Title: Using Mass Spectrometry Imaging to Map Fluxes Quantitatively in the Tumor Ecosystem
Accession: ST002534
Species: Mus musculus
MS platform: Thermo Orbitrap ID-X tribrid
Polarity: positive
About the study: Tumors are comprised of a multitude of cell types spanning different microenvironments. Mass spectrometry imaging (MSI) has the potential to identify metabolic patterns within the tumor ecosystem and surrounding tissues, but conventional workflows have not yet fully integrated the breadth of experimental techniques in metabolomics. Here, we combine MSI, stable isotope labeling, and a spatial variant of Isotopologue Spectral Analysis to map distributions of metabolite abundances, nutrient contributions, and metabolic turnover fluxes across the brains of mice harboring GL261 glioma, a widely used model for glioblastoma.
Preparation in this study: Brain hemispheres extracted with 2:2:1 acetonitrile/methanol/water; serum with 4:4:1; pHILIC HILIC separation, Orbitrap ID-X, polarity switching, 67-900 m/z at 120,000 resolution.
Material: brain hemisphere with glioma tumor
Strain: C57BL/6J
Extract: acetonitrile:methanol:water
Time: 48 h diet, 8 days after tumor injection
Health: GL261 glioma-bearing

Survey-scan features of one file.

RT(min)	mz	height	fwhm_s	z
1.85	110.071	8.0e3	20	-
1.85	117.032	7.6e3	17	-
1.85	87.044	7.2e3	33	-
1.85	128.070	6.8e3	20	-
1.85	154.122	6.2e3	17	-
1.88	550.628	1.9e4	20	-
1.88	583.255	1.9e4	7	-
1.88	551.632	1.1e4	13	-
1.88	90.021	6.8e3	48	-
1.88	183.101	4.2e3	32	-
1.90	255.110	7.2e4	7	-
1.90	250.093	7.0e4	7	1
1.90	256.114	6.3e4	7	-
1.90	260.186	5.3e4	9	1
1.90	264.199	3.7e4	7	-
1.90	380.256	3.4e4	7	-
1.90	258.120	3.3e4	7	-
1.90	254.107	3.3e4	7	-
1.90	194.085	2.8e4	11	-
1.90	266.206	2.1e4	9	-
1.90	152.107	1.7e4	11	-
1.90	259.124	1.5e4	5	-
1.90	263.196	1.3e4	7	-
1.90	265.202	1.3e4	7	-
1.90	95.060	5.2e3	20	-
1.90	743.599	4.9e3	13	-
1.90	458.472	4.6e3	16	-
1.94	257.117	5.5e4	7	-
1.94	104.037	4.7e4	47	-
1.94	220.113	3.1e4	5	1
1.94	253.103	2.5e4	7	-
1.94	127.073	2.0e4	11	-
1.94	106.053	1.4e4	11	-
1.94	133.063	1.3e4	7	-
1.94	121.086	1.1e4	13	-
1.94	123.080	7.5e3	24	-
1.94	99.055	3.4e3	16	-
1.97	202.107	8.1e4	13	1
1.97	90.055	1.9e4	9	-
1.97	171.076	1.2e4	9	-
1.97	90.091	1.0e4	7	-
1.97	158.154	9.7e3	13	-
1.97	118.086	9.1e3	9	-
1.97	112.050	7.4e3	15	-
1.97	86.060	6.9e3	22	-
1.97	172.116	5.9e3	11	-
1.97	795.563	5.8e3	26	-
1.97	80.037	5.7e3	30	-
1.97	160.097	4.2e3	22	-
1.97	210.133	3.8e3	24	-
1.97	109.076	3.8e3	29	-
2.00	184.097	3.4e4	11	-
2.00	190.107	7.7e3	15	-
2.00	246.114	4.6e3	9	-
2.00	175.107	3.9e3	16	-
2.00	132.138	3.4e3	27	-
2.00	191.091	2.6e3	16	-
2.03	214.249	1.8e4	5	-
2.03	324.092	1.1e4	13	-
2.03	321.145	9.5e3	13	-
2.03	214.099	3.6e3	11	-
2.03	126.066	3.4e3	16	-
2.03	770.560	3.3e3	24	-
2.03	402.069	2.7e3	9	-
2.03	131.162	2.4e3	16	-
2.03	288.290	1.8e3	13	-
2.06	220.111	8.7e3	11	-
2.06	194.117	7.6e3	13	-
2.06	615.458	6.7e3	29	1
2.06	146.027	6.6e3	11	-
2.06	151.096	5.8e3	14	-
2.06	219.079	4.0e3	9	-
2.06	430.440	3.1e3	14	-
2.06	113.071	2.9e3	7	-
2.09	212.092	5.8e4	16	-
2.09	79.041	4.8e4	27	-
2.09	80.045	9.0e3	14	-
2.09	444.332	5.9e3	16	-
2.09	233.915	5.7e3	20	-
2.09	767.533	4.6e3	22	-
2.09	203.082	3.5e3	9	-
2.09	149.060	3.0e3	26	-
2.09	839.554	3.0e3	20	-
2.09	97.065	2.6e3	16	-
2.09	306.181	2.3e3	13	-
2.12	246.166	7.9e4	16	1
2.12	171.076	3.3e4	13	-
2.12	246.164	2.0e4	14	1
2.12	251.187	8.3e3	13	-
2.12	302.196	7.6e3	24	-
2.12	75.010	4.8e3	18	-
2.12	142.086	4.8e3	16	-
2.12	106.040	3.6e3	16	-
2.12	166.089	3.3e3	11	-
2.15	137.046	1.6e4	7	-
2.15	283.129	1.1e4	13	-
2.15	116.143	8.2e3	9	-
2.15	87.044	7.4e3	11	-
2.15	338.342	7.1e3	31	-
2.15	116.071	6.8e3	13	-
2.15	95.060	5.9e3	11	-
2.15	74.096	5.5e3	16	-
2.15	228.196	4.4e3	27	-
2.15	165.086	4.3e3	11	-
2.15	146.081	3.9e3	16	-
2.15	114.055	3.1e3	13	-
2.15	113.060	3.0e3	20	-
2.15	313.176	2.9e3	11	-
2.15	681.577	2.4e3	14	-
2.15	667.590	2.4e3	14	-
2.18	130.159	2.0e4	13	-
2.18	250.183	1.1e4	14	-
2.18	304.212	9.6e3	18	-
2.18	123.100	8.2e3	13	-
2.18	246.162	7.7e3	9	-
2.18	205.118	6.4e3	16	-
2.18	140.056	5.7e3	14	-
2.18	82.048	5.5e3	14	-
2.18	188.037	5.1e3	9	-
2.18	138.049	5.1e3	11	-
2.18	180.032	5.0e3	11	-
2.18	252.109	4.9e3	11	-
2.18	739.176	4.5e3	11	-
2.18	97.076	4.0e3	11	-
2.18	162.076	3.8e3	9	-
2.18	167.093	3.7e3	14	-
2.18	256.263	3.2e3	24	-
2.21	190.107	1.1e4	7	-
2.21	219.080	1.0e4	15	-
2.21	123.964	6.1e3	13	-
2.21	164.083	4.5e3	11	-
2.21	187.096	4.4e3	15	-
2.21	118.123	4.4e3	16	-
2.21	99.055	4.3e3	17	-
2.21	103.955	3.9e3	7	-
2.21	400.305	3.2e3	20	-
2.21	783.661	2.6e3	18	-
2.21	228.232	2.5e3	16	-
2.21	192.138	2.5e3	24	-
2.24	114.055	1.5e4	13	-
2.24	249.180	1.2e4	14	-
2.24	116.062	9.4e3	9	-
2.24	100.076	8.3e3	13	-
2.24	199.180	7.3e3	11	-
2.24	88.076	5.5e3	13	-
2.24	80.024	5.3e3	22	-
2.24	692.601	4.6e3	27	-
2.24	620.437	4.4e3	13	-
2.24	332.185	4.3e3	27	-
2.24	102.055	3.3e3	18	-
2.24	664.462	3.1e3	9	-
2.24	125.060	2.7e3	15	-
2.27	88.112	1.2e4	22	-
2.27	83.060	9.6e3	22	-
2.27	146.027	7.8e3	15	-
2.27	158.154	7.6e3	13	-
2.27	82.048	5.1e3	11	-
2.27	155.034	4.5e3	11	-
2.27	222.149	4.5e3	13	-
2.27	152.057	4.0e3	16	-
2.30	114.091	2.5e4	21	-
2.30	132.056	1.6e4	22	-
2.30	133.063	1.4e4	22	-
2.30	116.143	1.1e4	13	-
2.30	280.154	8.9e3	15	-
2.30	138.068	5.9e3	11	-
2.30	206.154	4.9e3	18	-
2.30	400.244	4.7e3	25	-
2.30	512.415	2.8e3	20	-
2.30	149.023	2.7e3	15	-
2.33	79.041	4.1e4	13	-
2.33	112.050	1.5e4	24	-
2.33	170.092	7.7e3	18	-
2.33	86.060	6.9e3	10	-
2.33	255.145	6.3e3	18	-
2.33	616.176	5.6e3	17	-
2.33	105.040	4.1e3	11	-
2.33	376.385	3.7e3	15	-
2.33	129.102	3.6e3	20	-
2.36	104.071	5.0e4	37	-
2.39	141.066	7.3e4	11	-
2.39	127.073	3.3e4	35	-
2.39	234.157	2.4e4	6	-
2.39	95.060	1.9e4	15	-
2.39	137.065	1.9e4	11	-
2.39	151.061	1.5e4	15	-
2.39	326.196	1.1e4	15	-
2.39	83.060	1.0e4	10	-
2.39	116.037	1.0e4	8	-
2.39	241.155	1.0e4	42	-
2.39	326.371	1.0e4	10	-
2.39	172.116	1.0e4	8	-
2.39	116.070	8.3e3	10	-
2.39	132.102	6.0e3	8	-
2.43	212.092	5.7e4	22	1
2.43	375.381	3.1e4	28	-
2.43	106.053	1.8e4	17	-
2.43	215.250	1.5e4	15	-
2.43	469.938	1.4e4	15	-
2.46	80.045	1.3e4	15	-
2.46	118.086	1.2e4	24	-
2.49	408.362	5.0e4	26	-
2.52	236.164	8.6e4	18	-
2.52	144.982	8.0e4	48	-
2.52	272.112	7.5e4	7	-
2.52	133.063	2.7e4	9	-
2.52	116.143	2.2e4	13	-
2.55	271.109	7.9e4	15	-
2.55	138.091	3.8e4	22	-
2.55	202.180	3.1e4	15	-
2.55	132.056	2.6e4	13	-
2.58	361.139	8.0e4	15	-
2.58	171.113	7.4e4	46	-
2.58	665.582	5.3e4	19	-
2.64	155.034	6.5e4	14	-
2.64	146.980	6.1e4	46	-
2.64	137.059	5.5e4	16	-
2.67	299.350	5.3e4	16	-
2.67	67.026	4.8e4	13	-
2.67	194.085	4.2e4	44	-
2.70	276.126	8.8e4	13	-
2.73	171.113	6.5e4	7	-
3.14	202.078	2.1e3	121	-
4.17	102.128	8.7e4	29	-
4.17	110.035	8.4e4	14	-
4.17	564.167	8.0e4	12	-
4.17	167.093	6.8e4	11	-
4.26	165.086	7.0e4	7	-
4.26	130.086	6.2e4	9	-
4.26	166.089	5.9e4	7	-
4.26	228.265	5.4e4	20	-
4.26	130.159	3.1e4	20	-
4.29	194.084	6.4e4	16	-
4.29	91.054	6.0e4	11	-
4.29	717.061	5.6e4	7	-
4.29	80.049	5.5e4	9	-
4.29	136.062	4.8e4	9	-
4.32	711.070	8.3e4	7	-
4.32	336.053	5.2e4	9	-
4.32	362.369	3.1e4	20	-
4.35	239.139	4.4e4	29	-
4.35	87.100	4.4e4	11	-
4.41	173.092	7.2e4	13	-
4.41	248.145	6.2e4	9	-
4.41	190.107	5.6e4	20	-
4.41	360.355	4.8e4	9	-
4.41	116.143	2.6e4	7	-
4.41	93.045	2.0e4	13	-
4.41	202.078	1.5e3	11	-
4.44	176.128	6.5e4	11	-
4.44	80.049	4.6e4	17	-
4.44	123.055	3.5e4	13	-
4.44	121.966	3.2e4	15	-
4.44	211.980	2.8e4	7	-
4.44	88.112	2.1e4	13	-
4.47	104.052	8.3e4	11	-
4.47	150.055	8.0e4	9	-
4.47	102.055	5.7e4	9	-
4.47	135.028	3.7e4	11	-
4.47	616.176	3.3e4	17	-
4.47	86.060	1.6e4	17	-
4.50	188.070	6.8e4	6	-
4.50	145.985	1.3e4	17	-
4.53	113.053	8.4e4	9	-
4.53	194.084	6.1e4	7	-
4.53	213.123	5.8e4	15	-
4.53	136.062	4.8e4	22	-
4.53	224.113	3.2e4	9	-
4.53	203.102	3.0e4	11	-
4.53	204.087	2.8e4	11	-
4.53	116.143	2.1e4	13	-
4.53	100.076	1.4e4	19	-
4.56	166.086	6.6e4	13	-
4.56	118.064	3.0e4	17	-
4.56	133.061	1.9e4	11	-
4.56	103.956	1.6e4	36	-
4.56	248.237	1.2e4	23	-
4.60	320.295	7.3e4	42	-
4.60	144.081	6.3e4	7	-
4.60	121.966	5.1e4	9	-
4.60	115.050	3.4e4	7	-
4.60	159.092	2.7e4	7	-
4.60	95.024	2.6e4	7	-
4.60	114.091	2.4e4	9	-
4.60	436.177	1.6e4	6	-
4.60	90.091	1.5e4	6	-
4.60	103.075	1.2e4	24	-
4.60	244.079	1.1e4	23	-
4.60	87.044	8.4e3	13	-
4.60	195.123	8.3e3	34	-
4.63	252.120	8.8e4	15	-
4.63	249.110	7.7e4	13	-
4.63	205.094	7.6e4	9	-
4.63	492.195	6.8e4	11	-
4.63	266.075	6.4e4	13	-
4.63	248.106	4.6e4	13	-
4.63	503.232	3.6e4	9	-
4.63	170.060	3.3e4	13	-
4.63	132.081	3.3e4	9	-
4.63	247.103	2.4e4	13	-
4.63	273.098	2.4e4	11	-
4.63	244.129	2.3e4	11	-
4.63	247.167	1.8e4	15	-
4.63	271.091	1.7e4	11	-
4.63	214.253	7.6e3	45	-
4.66	496.209	8.7e4	11	1
4.66	500.222	6.9e4	9	-
4.66	501.225	6.4e4	11	-
4.66	499.219	5.6e4	11	-
4.66	498.215	4.9e4	11	-
4.66	502.229	4.9e4	7	-
4.66	489.185	2.4e4	7	-
4.66	270.088	1.2e4	9	-
4.66	275.105	1.1e4	11	-
4.66	115.054	1.1e4	9	-
4.66	416.185	6.9e3	9	-
4.66	151.096	6.7e3	11	-
4.69	253.123	6.8e4	11	-
4.69	491.192	4.2e4	11	-
4.69	159.092	3.6e4	8	-
4.69	274.101	2.8e4	11	-
4.69	272.095	2.5e4	13	-
4.69	95.024	1.6e4	8	-
4.69	245.161	1.4e4	15	-
4.69	86.096	1.4e4	11	-
4.69	310.176	8.8e3	9	-
4.69	409.186	8.6e3	9	-
4.69	142.065	6.5e3	11	-
4.69	94.040	5.9e3	11	-
4.72	80.049	2.4e4	8	-
4.72	204.123	2.2e4	13	-
4.72	203.086	1.7e4	17	-
4.72	153.041	7.9e3	9	-
4.72	210.133	6.1e3	21	-
4.72	186.076	5.2e3	23	-
4.72	154.086	4.6e3	23	-
4.75	104.037	3.5e4	54	-
4.75	138.091	2.5e4	23	-
4.75	148.097	2.0e4	8	-
4.75	91.054	1.6e4	11	-
4.75	90.091	1.2e4	11	-
4.75	237.911	8.2e3	21	-
4.78	127.073	6.2e4	26	-
4.78	144.980	5.7e4	26	-
4.78	114.066	5.6e4	32	-
4.78	123.055	4.9e4	24	-
4.78	152.057	4.9e4	11	-
4.78	202.180	2.3e4	17	-
4.78	132.102	2.2e4	19	-
4.78	457.112	2.1e4	13	-
4.78	114.091	1.6e4	26	-
4.78	132.056	1.3e4	26	-
4.78	176.971	1.1e4	15	-
4.78	469.938	1.1e4	21	-
4.78	153.060	1.0e4	11	-
4.78	202.228	6.0e3	15	-
4.78	214.088	5.7e3	21	-
4.78	198.124	5.7e3	21	-
4.78	120.081	4.0e3	13	-
4.78	191.111	3.8e3	13	-
4.81	93.040	2.8e4	11	-
4.81	80.049	2.5e4	9	-
4.81	123.964	2.2e4	21	-
4.81	125.107	7.9e3	23	-
4.81	193.143	5.9e3	19	-
4.85	130.085	8.0e4	6	-
4.85	131.089	2.3e4	9	-
4.85	116.143	2.3e4	21	-
4.85	169.082	1.3e4	11	-
4.85	86.060	1.3e4	15	-
4.85	189.087	1.1e4	24	-
4.85	666.586	1.0e4	13	-
4.85	243.109	9.5e3	11	-
4.85	100.076	9.0e3	25	-
4.85	95.060	9.0e3	21	-
4.85	761.588	8.5e3	11	-
4.85	105.954	7.3e3	24	-
4.85	423.183	6.5e3	11	-
4.85	125.071	4.3e3	13	-
4.85	162.009	4.0e3	15	-
4.85	124.087	3.6e3	13	-
4.88	203.139	2.3e4	15	-
4.88	334.274	1.8e4	23	-
4.88	198.089	1.7e4	17	-
4.88	166.070	1.3e4	13	-
4.88	196.097	9.0e3	9	-
4.88	170.086	8.1e3	8	-
4.88	290.160	8.1e3	15	-
4.88	90.021	7.0e3	32	-
4.88	394.207	6.9e3	9	-
4.88	534.860	6.9e3	13	-
4.88	474.002	6.7e3	11	-
4.88	416.028	4.4e3	13	-
4.88	171.149	4.4e3	21	-
4.88	100.112	3.9e3	17	-
4.91	194.085	5.9e4	17	1
4.91	214.091	3.7e4	17	-
4.91	84.080	3.0e4	8	-
4.91	205.146	2.0e4	9	-
4.91	90.091	1.2e4	26	-
